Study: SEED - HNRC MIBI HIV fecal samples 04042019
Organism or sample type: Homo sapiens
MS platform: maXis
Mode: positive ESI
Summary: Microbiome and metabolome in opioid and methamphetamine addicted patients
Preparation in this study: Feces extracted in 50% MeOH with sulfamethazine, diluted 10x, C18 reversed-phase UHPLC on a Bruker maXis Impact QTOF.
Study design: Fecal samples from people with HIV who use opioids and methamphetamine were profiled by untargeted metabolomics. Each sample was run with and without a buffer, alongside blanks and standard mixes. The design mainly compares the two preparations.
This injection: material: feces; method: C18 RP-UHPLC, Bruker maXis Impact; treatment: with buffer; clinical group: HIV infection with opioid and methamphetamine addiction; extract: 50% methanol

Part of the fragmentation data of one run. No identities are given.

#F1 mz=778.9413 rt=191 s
strong (>30%): 528.7930 564.3109 677.8739 778.9392
medium (5-30%): 214.1546 313.1876 529.2961 564.8156 599.8488 613.8469 614.3506 678.3757 734.4119 734.9156

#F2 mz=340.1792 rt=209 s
strong (>30%): 84.0802 89.0604 120.0834 133.0860 164.0720 177.1085 340.1744

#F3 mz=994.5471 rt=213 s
strong (>30%): 768.3793 769.3808
medium (5-30%): 671.3353 672.3314 770.3871 994.5408
weak (<5%): 195.1180 379.1984 411.1802 508.2350 509.2355 574.2734

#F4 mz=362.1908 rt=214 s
strong (>30%): 170.0580 362.1896
medium (5-30%): 84.0453 84.0810 89.0596 112.0864 120.0837 126.0911 133.0837 359.6823

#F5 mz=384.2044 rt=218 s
strong (>30%): 384.2033
medium (5-30%): 89.0598 133.0871 213.0669 381.6966 382.1681

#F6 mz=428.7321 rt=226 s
strong (>30%): 250.1595 428.7293
medium (5-30%): 89.0632 120.0797 129.1038 133.0848 141.1011 159.0954 177.1118 251.1579 268.1664 394.0906 425.7209

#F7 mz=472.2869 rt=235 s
strong (>30%): 345.1798 470.2643
medium (5-30%): 89.0601 166.0876 170.0613 285.1578 344.1733 346.1844
weak (<5%): 126.0906 152.0716 177.1079 180.1008 272.1526 347.1928

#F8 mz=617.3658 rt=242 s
strong (>30%): 214.1556 242.1499 263.1387 355.2349 393.9706 477.9876 540.0066 558.0155
medium (5-30%): 197.1279 224.1395 264.1428 413.9781 455.9870 475.9925

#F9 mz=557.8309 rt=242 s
strong (>30%): 89.0611 133.0868 177.1115
medium (5-30%): 87.0427 124.0806 129.1010 134.0877 144.0764 166.0896 178.1228 210.1162 221.1381 229.1558 283.1761

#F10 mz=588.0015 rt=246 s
strong (>30%): 343.1654 344.1699
medium (5-30%): 86.0972 120.0819 129.1009 133.0869 173.1280 227.1024 245.1303 313.1092 345.1803 466.2311 467.2377 468.2546

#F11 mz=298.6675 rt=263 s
strong (>30%): 138.0372 250.1590
medium (5-30%): 70.9967 91.0554 98.0063 117.0699 120.0817 129.0720 140.0519 156.0479 169.0777 195.0593 251.1642 268.1709

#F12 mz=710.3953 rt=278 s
strong (>30%): 343.1643 585.3051 586.3151
medium (5-30%): 293.1259 331.1664 344.1721 456.2452 458.2114 460.2274 468.2534 469.2674 584.2961 708.3763 710.3932

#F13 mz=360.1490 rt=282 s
strong (>30%): 360.1498
medium (5-30%): 243.0900 343.1216
weak (<5%): 216.0748 220.0741 244.0971 316.1122 329.0673 332.1339 344.1316 358.1356

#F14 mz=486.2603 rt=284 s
strong (>30%): 361.1777 486.2588
medium (5-30%): 170.0600 180.1031 182.0816 301.1519 329.1454 345.1458 346.1509 359.1628 360.1666 362.1781 426.2362 484.3819

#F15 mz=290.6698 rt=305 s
strong (>30%): 140.0531 250.1585
medium (5-30%): 91.0556 117.0699 120.0801 129.0709 171.0938 197.0742 251.1596 268.1658
weak (<5%): 70.9967 105.0692 141.0567 142.0495

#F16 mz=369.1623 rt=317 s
strong (>30%): 98.0065 155.0276
medium (5-30%): 117.0699 132.0110 138.0391 140.0521 156.0483 169.0793 187.0916 213.0695 250.1591 251.1598 268.1696 284.1443

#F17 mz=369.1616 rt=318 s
strong (>30%): 98.0061 155.0277 250.1602
medium (5-30%): 120.0818 138.0374 140.0530 156.0466 169.0793 187.0907 195.0583 213.0689 251.1638 268.1701 284.1421

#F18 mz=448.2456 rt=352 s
strong (>30%): 162.9498 319.9763 320.9841
medium (5-30%): 160.0530 167.9913 195.0026 285.2437 289.1047 290.1105 291.9860 311.1286 321.9927 322.9802 405.2051

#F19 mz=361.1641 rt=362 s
strong (>30%): 98.0065 140.0527 197.0736
medium (5-30%): 70.9952 117.0687 141.0553 171.0940 250.1595 268.1503
weak (<5%): 91.0548 99.0101 120.0813 172.0978 251.1629

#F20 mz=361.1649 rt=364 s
strong (>30%): 98.0059 140.0533
medium (5-30%): 91.0549 141.0563 171.0947 197.0723 250.1591 268.1699
weak (<5%): 117.0673 120.0786 138.0385 142.0490 169.0839 268.1530

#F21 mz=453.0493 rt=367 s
strong (>30%): 162.9503 451.0513 453.0496
medium (5-30%): 157.0780 160.0512 164.9482 185.0468 225.0660 254.1033 289.1066
weak (<5%): 135.0554 305.9818 317.0012 319.0002

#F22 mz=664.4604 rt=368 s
strong (>30%): 89.0589 133.0857 177.1125
medium (5-30%): 87.0454 131.0680 175.0943 309.1910 311.1279 473.2756 661.3846 664.4523

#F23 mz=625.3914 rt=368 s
strong (>30%): 622.0287
medium (5-30%): 540.0059 623.0318 625.3931
weak (<5%): 393.9721 413.9777 415.9724 455.9895 475.9941 477.9874 541.0106 558.0167

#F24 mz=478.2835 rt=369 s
strong (>30%): 478.2822
medium (5-30%): 89.0600 133.0855 147.0810 177.1112 393.2092 437.2362 451.2338
weak (<5%): 191.1070 199.0952 305.1575 349.1846 475.2722 475.7776

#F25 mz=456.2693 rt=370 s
strong (>30%): 456.2687
medium (5-30%): 89.0606 133.0858 147.0787 261.1317 305.1565 349.1838 393.2086 407.2083 437.2372 451.2294 454.0490
weak (<5%): 191.1084 377.1903

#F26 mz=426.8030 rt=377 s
strong (>30%): 90.0553 266.1789 284.1904 302.2011 310.1693 328.1797
medium (5-30%): 223.1366 241.1471 259.1580 267.1795 285.1923 311.1732 329.1823 346.1915

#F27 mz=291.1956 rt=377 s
strong (>30%): 266.1781 284.1894
medium (5-30%): 72.9599 81.9964 112.0376 142.9889 223.1371 241.1467 243.1654 259.1563 264.1636 267.1815 282.1730 285.1929

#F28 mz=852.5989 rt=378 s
strong (>30%): 316.1862 581.3835
medium (5-30%): 310.1698 328.1803 582.3868
weak (<5%): 346.1905 399.2176 537.3946 583.3893 599.3944 757.4709

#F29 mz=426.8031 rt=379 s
strong (>30%): 90.0552 266.1787 284.1895 302.2014 310.1678 328.1787
medium (5-30%): 241.1484 267.1830 272.2224 285.1906 311.1710 320.2113 329.1823 346.1917

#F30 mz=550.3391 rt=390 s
strong (>30%): 550.3344
weak (<5%): 547.3312 548.3634

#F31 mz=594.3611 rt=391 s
strong (>30%): 594.3621
medium (5-30%): 301.1567
weak (<5%): 411.1652

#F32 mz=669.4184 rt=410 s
strong (>30%): 669.4193
medium (5-30%): 668.7233 669.0549
weak (<5%): 669.7291

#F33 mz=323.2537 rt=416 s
strong (>30%): 264.2690 323.2512
medium (5-30%): 113.0173 127.0330 252.2666 265.2728
weak (<5%): 114.0244 155.0625 225.1393 239.1606

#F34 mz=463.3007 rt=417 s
strong (>30%): 463.3011
medium (5-30%): 149.0954 415.2574 419.2549 433.2618
weak (<5%): 215.1818 247.1991 397.2475 421.2814 450.2640 451.2335 460.2635

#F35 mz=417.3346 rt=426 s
strong (>30%): 137.0597
medium (5-30%): 138.0642 165.0897 177.0936 207.1019 417.3339
weak (<5%): 135.1174 163.0764 188.0847 191.1117 203.1050 205.1233 208.1083 217.1203

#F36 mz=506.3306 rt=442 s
strong (>30%): 488.3206 489.3219
medium (5-30%): 208.0440 490.3214
weak (<5%): 209.0471 248.0728 470.3101 503.3335

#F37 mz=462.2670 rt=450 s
strong (>30%): 208.0439 444.2572 462.2670
medium (5-30%): 209.0456 445.2609
weak (<5%): 80.9482 210.0366 416.2712 446.2592

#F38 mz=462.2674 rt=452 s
strong (>30%): 208.0427 444.2573 462.2651
medium (5-30%): 209.0508 445.2581 446.2626
weak (<5%): 405.2602 416.2641

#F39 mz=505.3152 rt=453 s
strong (>30%): 505.3153
medium (5-30%): 208.0449 488.3172

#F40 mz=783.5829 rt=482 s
strong (>30%): 355.2633
medium (5-30%): 337.2522 356.2660 357.2761 358.2838 729.5450
weak (<5%): 245.1550 247.1676 319.2399 373.2740 711.5312 747.5544

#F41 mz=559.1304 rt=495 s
strong (>30%): 301.2113 559.1294
medium (5-30%): 223.0620 224.0651 225.0530 283.0506 287.0073 299.0631 302.2135 355.0697 356.0647 357.0658 358.0714
weak (<5%): 301.0663

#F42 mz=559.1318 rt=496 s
strong (>30%): 559.1301
medium (5-30%): 223.0644 224.0636 225.0624 227.0418 283.0478 287.0131 299.0599 301.2120 302.2126 356.0778 357.0648 358.0698 557.4565

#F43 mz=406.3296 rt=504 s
strong (>30%): 80.9471 109.1008 293.1346 321.2070 339.2205 360.3231 361.3301

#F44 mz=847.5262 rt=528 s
strong (>30%): 811.5456 812.5479
medium (5-30%): 813.5527 847.5200
weak (<5%): 419.2513 437.2658 814.5682 845.5182

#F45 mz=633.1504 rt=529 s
strong (>30%): 633.1503
medium (5-30%): 223.0644 285.0094 355.0721 356.0690 357.0678
weak (<5%): 224.0657 225.0634 266.9998 269.0028 299.0593 301.0577 358.0676 373.0971

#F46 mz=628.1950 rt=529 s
strong (>30%): 223.0639 299.0618 355.0704 356.0702
medium (5-30%): 225.0430 266.9995 281.0509 282.0523 285.0087 341.0180 357.0671 359.0267 371.1018 625.3978

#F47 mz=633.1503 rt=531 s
strong (>30%): 633.1500
medium (5-30%): 223.0612 225.0621 299.0622 355.0677 356.0664 357.0670 361.0230 372.1072 373.0978
weak (<5%): 282.0515 300.0638 301.0572 359.0283

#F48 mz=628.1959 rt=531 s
strong (>30%): 223.0627 225.0457 267.0000 281.0513 285.0101 299.0618 355.0703 356.0696 371.1008 625.3936
medium (5-30%): 224.0631 341.0209 359.0277 626.3981

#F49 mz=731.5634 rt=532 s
strong (>30%): 357.2782
medium (5-30%): 135.1190 207.1390 215.1796 221.1586 229.1943 247.1696 275.2021 358.2816 369.1160 414.2980 449.0318 451.0333 452.0381

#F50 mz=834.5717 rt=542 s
strong (>30%): 834.5703
weak (<5%): 144.0776 777.5502

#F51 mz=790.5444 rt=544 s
strong (>30%): 790.5439
weak (<5%): 133.0862 254.2110

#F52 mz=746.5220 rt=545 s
strong (>30%): 746.5186
weak (<5%): 308.2935 591.0753

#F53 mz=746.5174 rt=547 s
strong (>30%): 746.5175
weak (<5%): 222.8842 306.2776 488.2830 744.4766

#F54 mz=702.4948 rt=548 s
strong (>30%): 702.4922
weak (<5%): 133.0845 641.3972 663.4570 664.4588 699.4608

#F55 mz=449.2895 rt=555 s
strong (>30%): 449.2857
medium (5-30%): 90.9784 184.8880 242.8487

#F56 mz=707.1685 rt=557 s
strong (>30%): 707.1679
medium (5-30%): 356.0745 357.0686
weak (<5%): 223.0609 283.0454 285.0089 299.0634 300.0606 355.0677 358.0648 359.0317 360.0254 373.0996 431.0844

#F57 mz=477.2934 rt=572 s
strong (>30%): 253.0419 309.1056
medium (5-30%): 91.0568 147.1163 184.8883 242.8503 254.0461 307.1127 310.1076 327.1133 365.1661
weak (<5%): 80.9472 225.2307

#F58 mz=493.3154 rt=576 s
strong (>30%): 493.3138
medium (5-30%): 187.0370 453.3299
weak (<5%): 365.1645

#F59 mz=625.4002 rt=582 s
strong (>30%): 622.0291
medium (5-30%): 540.0061 623.0329
weak (<5%): 393.9707 455.9900 475.9919 477.9888 541.0094 558.0176 625.3983

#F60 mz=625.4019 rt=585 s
strong (>30%): 622.0296
medium (5-30%): 540.0063 623.0331 625.3941
weak (<5%): 393.9705 413.9781 415.9765 455.9870 475.9947 477.9906 541.0087 558.0156
